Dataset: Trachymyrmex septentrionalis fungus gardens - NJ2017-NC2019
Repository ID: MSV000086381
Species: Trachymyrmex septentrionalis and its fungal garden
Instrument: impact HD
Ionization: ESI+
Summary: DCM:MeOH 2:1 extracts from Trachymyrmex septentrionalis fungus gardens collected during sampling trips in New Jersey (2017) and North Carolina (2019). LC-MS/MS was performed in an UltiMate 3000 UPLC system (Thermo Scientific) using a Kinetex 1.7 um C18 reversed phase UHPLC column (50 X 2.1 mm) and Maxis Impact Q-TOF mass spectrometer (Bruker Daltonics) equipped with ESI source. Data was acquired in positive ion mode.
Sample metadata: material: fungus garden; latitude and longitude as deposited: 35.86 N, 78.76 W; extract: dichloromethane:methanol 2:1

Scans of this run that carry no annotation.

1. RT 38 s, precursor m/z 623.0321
<mz>125.9619 287.9330 289.9302 290.9141 291.9248 331.9432 351.9503 353.9462 373.9570 393.9627 395.9586 413.9702 415.9644 455.9819 457.9803 475.9887 477.9846 478.9819 540.0038 541.0070 558.0148 623.0314</mz>
<RelativeIntensity>40 41 66 41 36 112 76 43 38 199 42 144 108 192 49 204 350 37 850 101 287 999</RelativeIntensity>

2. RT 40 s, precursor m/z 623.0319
<mz>289.9302 290.9142 291.9254 331.9437 351.9501 353.9456 373.9566 393.9630 395.9582 413.9694 415.9657 455.9827 457.9780 475.9894 477.9850 478.9829 540.0038 541.0056 558.0162 559.0179 623.0317</mz>
<RelativeIntensity>60 45 39 122 84 47 52 220 37 149 128 190 54 228 354 39 936 98 298 36 999</RelativeIntensity>

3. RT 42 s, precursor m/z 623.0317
<mz>269.9211 287.9333 289.9283 290.9144 291.9252 329.9467 331.9419 351.9503 353.9457 373.9543 393.9639 395.9577 413.9708 415.9661 455.9820 457.9790 475.9893 477.9852 540.0037 541.0063 558.0146 623.0320</mz>
<RelativeIntensity>42 39 72 42 46 44 105 74 39 40 196 43 135 113 174 63 205 357 908 92 300 999</RelativeIntensity>

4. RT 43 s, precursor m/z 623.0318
<mz>269.9226 289.9294 331.9433 351.9493 353.9461 373.9563 393.9634 395.9589 413.9696 415.9657 455.9821 457.9775 475.9894 477.9852 540.0037 541.0063 558.0152 559.0169 623.0316</mz>
<RelativeIntensity>39 66 110 79 40 39 198 37 134 112 169 55 184 357 858 100 279 36 999</RelativeIntensity>

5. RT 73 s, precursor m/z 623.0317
<mz>269.9204 287.9329 289.9288 290.9143 329.9455 331.9430 333.9389 351.9492 353.9467 373.9557 393.9622 413.9694 415.9649 455.9817 457.9784 475.9890 477.9846 478.9803 540.0035 541.0057 558.0142 623.0312</mz>
<RelativeIntensity>47 38 66 38 43 114 41 86 40 43 213 123 120 179 56 204 360 39 898 91 323 999</RelativeIntensity>

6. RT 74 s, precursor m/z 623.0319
<mz>269.9215 289.9303 290.9145 291.9250 331.9424 351.9497 353.9473 373.9568 393.9634 395.9583 413.9700 415.9656 455.9821 457.9781 475.9890 477.9844 478.9838 540.0041 541.0070 558.0146 623.0320</mz>
<RelativeIntensity>34 62 39 43 103 75 42 37 197 36 116 117 169 52 192 326 35 843 97 265 999</RelativeIntensity>

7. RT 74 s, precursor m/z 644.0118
<mz>602.0186 603.0317 644.0138</mz>
<RelativeIntensity>150 72 999</RelativeIntensity>

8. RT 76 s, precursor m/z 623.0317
<mz>125.9619 289.9301 290.9134 291.9247 331.9426 351.9512 393.9622 413.9702 415.9651 455.9812 457.9781 475.9895 477.9850 540.0042 541.0048 558.0151 623.0319</mz>
<RelativeIntensity>36 54 37 36 92 74 180 112 121 155 56 178 318 784 90 249 999</RelativeIntensity>

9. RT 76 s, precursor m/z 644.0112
<mz>331.9308 582.0117 602.0247 644.0087</mz>
<RelativeIntensity>55 69 225 999</RelativeIntensity>

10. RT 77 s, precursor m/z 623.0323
<mz>269.9212 287.9339 289.9311 290.9148 329.9472 331.9427 351.9501 353.9457 373.9547 393.9628 413.9694 415.9659 455.9824 457.9788 475.9885 477.9855 478.9843 540.0038 541.0067 558.0154 623.0315</mz>
<RelativeIntensity>49 43 70 37 35 112 80 39 41 189 132 124 183 56 207 347 39 883 91 300 999</RelativeIntensity>

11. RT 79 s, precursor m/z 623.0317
<mz>269.9216 287.9333 289.9298 291.9254 331.9428 333.9396 351.9506 353.9454 373.9558 393.9631 413.9700 415.9663 455.9822 457.9796 475.9885 477.9849 478.9815 540.0038 541.0074 558.0150 623.0320</mz>
<RelativeIntensity>52 41 58 38 110 38 82 48 41 201 139 118 196 57 201 357 40 899 101 293 999</RelativeIntensity>

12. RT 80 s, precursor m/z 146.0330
<mz>76.9994 91.0200 94.0297 104.0171 105.0143 117.0272 118.0361 119.0375 128.0188 146.0328</mz>
<RelativeIntensity>53 112 29 108 25 136 48 22 93 999</RelativeIntensity>

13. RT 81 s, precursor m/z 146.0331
<mz>76.9986 91.0187 92.0251 95.0167 104.0170 117.0266 118.0342 128.0196 146.0336</mz>
<RelativeIntensity>32 118 21 28 64 67 112 54 999</RelativeIntensity>

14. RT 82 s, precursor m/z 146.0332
<mz>64.9982 76.9997 89.0041 91.0189 95.0154 104.0171 105.0164 117.0271 118.0335 121.9874 128.0190 146.0332</mz>
<RelativeIntensity>23 34 21 140 23 68 32 72 103 20 96 999</RelativeIntensity>

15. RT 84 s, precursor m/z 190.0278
<mz>89.0020 116.0180 144.0166 145.0206 162.0295 163.0356</mz>
<RelativeIntensity>93 150 360 63 999 49</RelativeIntensity>

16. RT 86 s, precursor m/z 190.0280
<mz>89.0034 116.0185 117.0226 134.0328 144.0173 145.0199 162.0299 163.0325</mz>
<RelativeIntensity>122 289 35 22 425 29 999 99</RelativeIntensity>

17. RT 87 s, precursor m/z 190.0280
<mz>89.0033 116.0187 134.0314 144.0172 145.0209 162.0301 163.0333</mz>
<RelativeIntensity>99 321 23 382 27 999 91</RelativeIntensity>

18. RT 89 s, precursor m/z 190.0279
<mz>89.0036 116.0185 117.0219 134.0318 144.0177 145.0205 162.0302 163.0331</mz>
<RelativeIntensity>100 314 21 20 361 31 999 87</RelativeIntensity>

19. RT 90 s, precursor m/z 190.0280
<mz>89.0033 116.0186 134.0316 144.0171 145.0203 162.0300 163.0332</mz>
<RelativeIntensity>96 333 21 352 31 999 76</RelativeIntensity>

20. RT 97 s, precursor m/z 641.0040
<mz>602.0217</mz>
<RelativeIntensity>999</RelativeIntensity>

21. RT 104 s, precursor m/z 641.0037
<mz>582.0239 602.0180 603.0290 641.0000</mz>
<RelativeIntensity>142 999 195 116</RelativeIntensity>

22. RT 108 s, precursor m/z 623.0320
<mz>269.9213 289.9300 290.9148 331.9421 333.9396 351.9496 353.9438 373.9575 393.9630 395.9597 413.9694 415.9655 455.9829 457.9789 475.9897 477.9849 540.0040 541.0067 558.0150 623.0309</mz>
<RelativeIntensity>51 61 35 120 36 83 45 40 207 38 127 131 177 49 193 351 894 97 275 999</RelativeIntensity>

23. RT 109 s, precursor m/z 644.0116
<mz>602.0251 644.0092</mz>
<RelativeIntensity>242 999</RelativeIntensity>

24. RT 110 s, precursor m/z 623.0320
<mz>287.9339 289.9301 290.9153 291.9251 329.9458 331.9420 333.9379 351.9490 353.9448 373.9546 393.9634 395.9584 413.9694 415.9663 455.9832 457.9775 475.9896 477.9851 540.0037 541.0062 558.0145 623.0318</mz>
<RelativeIntensity>36 57 37 41 38 110 35 88 53 38 192 36 147 123 171 60 220 365 897 94 280 999</RelativeIntensity>

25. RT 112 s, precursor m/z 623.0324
<mz>289.9288 290.9150 331.9431 351.9502 353.9449 373.9563 393.9626 395.9586 413.9706 415.9670 455.9821 457.9804 475.9889 477.9848 478.9845 540.0042 541.0067 558.0143 623.0317</mz>
<RelativeIntensity>52 40 101 73 44 37 188 43 132 113 175 49 173 324 35 807 98 272 999</RelativeIntensity>

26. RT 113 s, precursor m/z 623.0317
<mz>269.9227 289.9296 331.9435 351.9492 353.9464 373.9556 393.9626 395.9573 413.9701 415.9650 455.9829 457.9772 475.9884 477.9845 540.0037 541.0068 558.0157 623.0321</mz>
<RelativeIntensity>41 59 113 79 45 42 211 38 159 124 171 56 220 335 932 98 304 999</RelativeIntensity>

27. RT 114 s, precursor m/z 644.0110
<mz>602.0232 644.0098</mz>
<RelativeIntensity>209 999</RelativeIntensity>

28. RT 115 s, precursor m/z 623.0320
<mz>269.9210 287.9341 289.9299 291.9251 329.9465 331.9437 333.9390 351.9506 352.9341 353.9468 373.9546 393.9625 413.9701 415.9664 455.9826 457.9781 475.9896 477.9845 540.0035 541.0054 558.0146 623.0319</mz>
<RelativeIntensity>45 36 72 40 49 106 39 87 36 39 41 210 121 122 184 62 229 341 885 95 295 999</RelativeIntensity>

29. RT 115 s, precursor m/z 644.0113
<mz>602.0224 644.0101</mz>
<RelativeIntensity>256 999</RelativeIntensity>

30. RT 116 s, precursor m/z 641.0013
<mz>602.0215</mz>
<RelativeIntensity>999</RelativeIntensity>

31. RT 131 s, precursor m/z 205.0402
<mz>64.9989 92.0142 93.0192 104.0165 120.0128 121.0147 129.0161 130.0004 131.0295 132.0143 147.0288 148.0109 148.0327 187.0256 205.0406</mz>
<RelativeIntensity>39 63 21 33 106 20 103 88 24 57 999 105 77 20 254</RelativeIntensity>

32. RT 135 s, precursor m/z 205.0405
<mz>92.0161 120.0135 129.0172 129.9998 131.0312 132.0142 147.0284 148.0115 148.0314 159.0303 205.0424</mz>
<RelativeIntensity>46 71 86 168 69 83 999 48 79 57 319</RelativeIntensity>

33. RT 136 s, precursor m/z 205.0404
<mz>92.0156 120.0146 129.0175 130.0016 132.0139 147.0285 148.0122 148.0312 174.9643 187.0305 205.0389</mz>
<RelativeIntensity>69 135 62 57 35 999 117 85 53 28 277</RelativeIntensity>

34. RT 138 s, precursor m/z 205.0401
<mz>92.0150 120.0145 129.0161 130.0011 130.9730 132.0144 147.0286 148.0122 148.0317 149.0334 205.0389</mz>
<RelativeIntensity>69 126 68 194 28 43 999 70 105 36 239</RelativeIntensity>

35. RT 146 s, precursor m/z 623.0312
<mz>269.9220 287.9335 289.9307 290.9140 291.9264 331.9432 333.9401 351.9492 353.9453 393.9624 395.9622 413.9704 415.9661 455.9813 457.9784 475.9886 477.9846 478.9842 540.0034 541.0053 558.0145 623.0316</mz>
<RelativeIntensity>42 36 65 37 34 90 37 70 51 190 37 118 114 184 57 205 336 35 868 103 299 999</RelativeIntensity>

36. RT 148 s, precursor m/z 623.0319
<mz>269.9224 287.9335 289.9304 290.9142 309.9387 331.9430 351.9498 353.9470 373.9563 393.9632 395.9584 413.9703 415.9651 455.9817 457.9772 475.9887 477.9847 478.9849 540.0037 541.0068 558.0154 623.0316</mz>
<RelativeIntensity>40 35 63 38 35 111 77 47 37 192 43 122 122 175 56 194 322 45 844 88 266 999</RelativeIntensity>

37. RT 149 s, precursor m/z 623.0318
<mz>125.9615 269.9220 287.9330 289.9285 290.9138 331.9421 333.9379 351.9504 353.9474 393.9628 395.9595 413.9697 415.9659 455.9823 457.9765 475.9891 477.9862 478.9824 540.0037 541.0073 558.0150 623.0317</mz>
<RelativeIntensity>39 44 41 74 40 115 39 91 51 220 48 143 130 194 64 180 363 41 917 99 304 999</RelativeIntensity>

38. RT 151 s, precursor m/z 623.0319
<mz>269.9211 289.9298 290.9137 311.9349 331.9424 333.9405 351.9505 353.9443 373.9563 393.9624 395.9584 413.9694 415.9641 455.9826 457.9781 475.9905 477.9846 540.0041 541.0078 558.0153 623.0317</mz>
<RelativeIntensity>41 57 37 35 105 36 77 48 36 204 36 124 121 146 59 192 354 866 98 290 999</RelativeIntensity>

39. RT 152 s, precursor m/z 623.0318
<mz>125.9615 269.9218 289.9301 290.9130 291.9261 331.9428 333.9383 351.9503 353.9439 393.9624 395.9600 413.9699 415.9662 455.9822 457.9805 475.9887 477.9845 478.9832 540.0039 541.0058 558.0144 623.0318</mz>
<RelativeIntensity>40 45 61 41 44 117 42 79 40 223 40 147 130 180 68 184 352 44 942 112 325 999</RelativeIntensity>

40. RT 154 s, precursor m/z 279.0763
<mz>64.9996 80.0120 92.0145 93.0231 95.0245 108.0119 109.0158 122.0413 123.0487 124.0568 125.0386 125.0598 155.9857 156.9896 157.9807 186.0112 187.0139 204.0233 205.0222 213.0922 214.0947 279.0785</mz>
<RelativeIntensity>26 26 306 30 36 544 39 124 62 999 32 74 478 36 29 299 26 685 43 213 32 114</RelativeIntensity>

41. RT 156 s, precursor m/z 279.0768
<mz>64.9987 92.0147 93.0211 95.0259 107.0281 108.0123 109.0156 110.0272 122.0412 123.0487 124.0572 125.0413 125.0595 155.9859 156.9887 186.0110 204.0228 205.0250 213.0933 279.0761</mz>
<RelativeIntensity>26 274 21 52 29 587 40 31 93 36 999 37 52 426 23 247 524 32 207 117</RelativeIntensity>

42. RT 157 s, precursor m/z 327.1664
<mz>145.0725 151.0485 325.1476 327.1664</mz>
<RelativeIntensity>27 20 124 999</RelativeIntensity>

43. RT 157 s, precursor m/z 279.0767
<mz>64.9991 80.0123 92.0147 93.0208 95.0258 107.0273 108.0125 109.0154 110.0285 122.0409 123.0489 124.0570 125.0425 125.0591 155.9857 156.9877 157.9814 186.0106 204.0230 206.0206 213.0938 279.0767</mz>
<RelativeIntensity>22 30 263 35 51 26 620 28 38 91 32 999 29 62 356 24 28 252 512 27 188 102</RelativeIntensity>

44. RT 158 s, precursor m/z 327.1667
<mz>191.0581 325.1515 327.1667</mz>
<RelativeIntensity>30 66 999</RelativeIntensity>

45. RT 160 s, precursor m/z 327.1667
<mz>91.0181 149.0327 206.0217 223.1113 235.0188 325.1122 325.1482 327.1659</mz>
<RelativeIntensity>8 9 9 8 8 8 62 999</RelativeIntensity>

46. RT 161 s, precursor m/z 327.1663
<mz>121.0347 139.0072 176.0064 223.1087 249.0990 256.2469 325.1505 327.1660</mz>
<RelativeIntensity>17 15 15 23 19 18 160 999</RelativeIntensity>

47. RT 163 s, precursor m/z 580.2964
<mz>174.0521 232.1000 281.1255 282.1245 293.0812 293.1575 295.1009 300.1732 301.1747 307.0997 307.1403 311.1711 318.1803 319.1814 325.1502 329.1821 334.1791 336.1929 337.1944 361.0702 560.2740 580.2955</mz>
<RelativeIntensity>140 76 40 45 41 51 44 85 43 144 49 78 212 73 44 66 50 999 205 38 71 521</RelativeIntensity>

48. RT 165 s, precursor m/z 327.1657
<mz>95.0149 98.9419 113.0049 116.0766 123.0860 125.0296 131.0549 147.0528 153.0309 156.9650 164.0088 267.0448 271.0302 325.1511 327.1664</mz>
<RelativeIntensity>18 35 23 30 29 21 30 19 25 24 20 18 21 174 999</RelativeIntensity>

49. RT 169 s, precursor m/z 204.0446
<mz>84.9244 89.0030 95.0505 116.0177 117.0221 117.0379 144.0175 145.0202 162.0301 163.0337</mz>
<RelativeIntensity>22 82 25 203 22 22 397 30 999 70</RelativeIntensity>

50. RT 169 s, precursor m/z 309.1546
<mz>147.0159 154.0263 166.0278 167.0091 234.0661 307.1387 309.1559</mz>
<RelativeIntensity>52 54 62 66 76 132 999</RelativeIntensity>

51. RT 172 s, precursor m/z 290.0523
<mz>109.0203 124.0094 136.0112 142.0383 152.0084 153.0160 154.0201 154.0384 170.0362 171.0410 188.0124 198.0340 199.0403 202.0284 216.0463 226.0309 227.0365 228.0459 230.0266 254.0283 255.0316 272.0406</mz>
<RelativeIntensity>56 65 72 33 62 422 30 31 287 34 98 284 138 57 48 171 46 31 39 999 143 138</RelativeIntensity>

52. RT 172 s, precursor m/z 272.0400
<mz>90.9841 115.0221 142.0392 154.0397 170.0361 171.0407 174.0293 181.0273 182.0351 188.0127 198.0334 199.0407 201.0208 202.0305 216.0452 226.0307 227.0361 229.0182 230.0260 254.0295 257.0130 270.0255</mz>
<RelativeIntensity>50 80 114 76 999 155 60 52 59 197 881 336 75 179 121 273 71 72 86 666 51 138</RelativeIntensity>

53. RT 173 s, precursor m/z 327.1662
<mz>96.0470 105.0360 149.0351 164.0102 198.0369 254.0292 265.1642 272.0407 273.0519 291.1229 307.1425 309.1527 310.2232 325.1079 325.1513 327.1663</mz>
<RelativeIntensity>39 40 48 47 52 151 54 81 51 39 56 72 41 38 290 999</RelativeIntensity>

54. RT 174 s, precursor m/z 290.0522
<mz>109.0204 124.0101 136.0113 142.0377 152.0086 153.0161 154.0191 170.0358 171.0403 182.0374 188.0126 198.0340 199.0413 202.0287 216.0453 226.0316 227.0375 228.0455 230.0259 254.0283 255.0319 272.0407</mz>
<RelativeIntensity>67 77 73 44 63 439 28 295 42 31 87 316 142 58 41 154 55 28 32 999 131 123</RelativeIntensity>

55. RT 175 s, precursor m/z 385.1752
<mz>105.0358 117.0395 133.9980 147.0151 164.0098 171.0585 173.0056 207.1154 224.0393 244.9911 303.0026 366.9967 383.1548 383.1943 385.1769</mz>
<RelativeIntensity>64 69 51 88 123 56 52 277 94 62 115 71 83 160 999</RelativeIntensity>

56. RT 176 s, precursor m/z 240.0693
<mz>91.0185 92.0171 92.9971 93.0358 105.0363 106.0382 120.0148 123.0520 134.0300 135.0383 136.0478 137.0692 139.0482 149.0690 153.0167 154.0243 162.0316 180.0427 181.0485 215.9880</mz>
<RelativeIntensity>105 45 30 54 34 47 37 29 58 30 110 28 50 39 160 37 51 999 78 31</RelativeIntensity>

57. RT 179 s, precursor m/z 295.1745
<mz>135.0544 151.0457 163.0507 172.0499 293.1238 293.1578 295.1742</mz>
<RelativeIntensity>49 50 52 34 46 103 999</RelativeIntensity>

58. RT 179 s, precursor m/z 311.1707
<mz>105.0384 107.0524 111.0487 137.0314 151.0853 153.0219 219.0798 245.0740 269.0659 309.1201 309.1569 311.1694</mz>
<RelativeIntensity>59 71 56 63 50 59 62 50 57 94 161 999</RelativeIntensity>

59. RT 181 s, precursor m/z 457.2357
<mz>121.0351 135.0840 165.0305 203.0311 203.0845 205.1030 208.0746 229.0975 241.0491 243.0255 271.0746 277.1615 278.1659 279.1793 280.1823 292.0287 295.1729 329.1038 385.1753 454.2466 455.2207 457.2354</mz>
<RelativeIntensity>20 14 15 61 14 23 14 16 22 17 17 167 49 118 31 15 77 15 29 20 209 999</RelativeIntensity>

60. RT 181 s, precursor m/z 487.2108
<mz>95.0131 135.0860 183.0971 269.1164 275.0616 275.1089 289.1278 291.0266 295.1741 335.0841 336.0811 355.1612 485.1959 485.2275 485.2704 487.2110</mz>
<RelativeIntensity>11 13 13 11 23 12 14 12 29 111 17 40 17 25 18 999</RelativeIntensity>

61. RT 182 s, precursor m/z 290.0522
<mz>109.0202 120.9982 124.0097 136.0106 137.0191 152.0076 153.0159 164.0094 170.0365 198.0339 199.0418 200.0499 216.0463 226.0309 227.0366 228.0465 244.0428 245.0478 254.0287 262.0544 272.0406 290.0519</mz>
<RelativeIntensity>110 65 138 94 113 191 625 138 103 101 86 100 441 999 224 190 341 74 478 88 186 387</RelativeIntensity>

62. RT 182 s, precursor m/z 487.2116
<mz>213.1094 275.0620 290.0508 293.1557 313.0659 335.0862 355.1558 485.2115 487.2115</mz>
<RelativeIntensity>31 33 80 37 46 142 68 35 999</RelativeIntensity>

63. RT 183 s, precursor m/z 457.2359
<mz>119.0575 123.0168 196.0439 203.0288 208.0769 209.0760 219.1529 238.0371 277.1633 278.1620 279.1762 290.0635 295.1825 320.0337 327.9999 346.0130 347.0287 364.0226 385.1753 386.1816 455.2204 457.2348</mz>
<RelativeIntensity>25 16 15 49 16 15 16 15 208 58 76 17 26 16 17 21 19 41 44 20 179 999</RelativeIntensity>
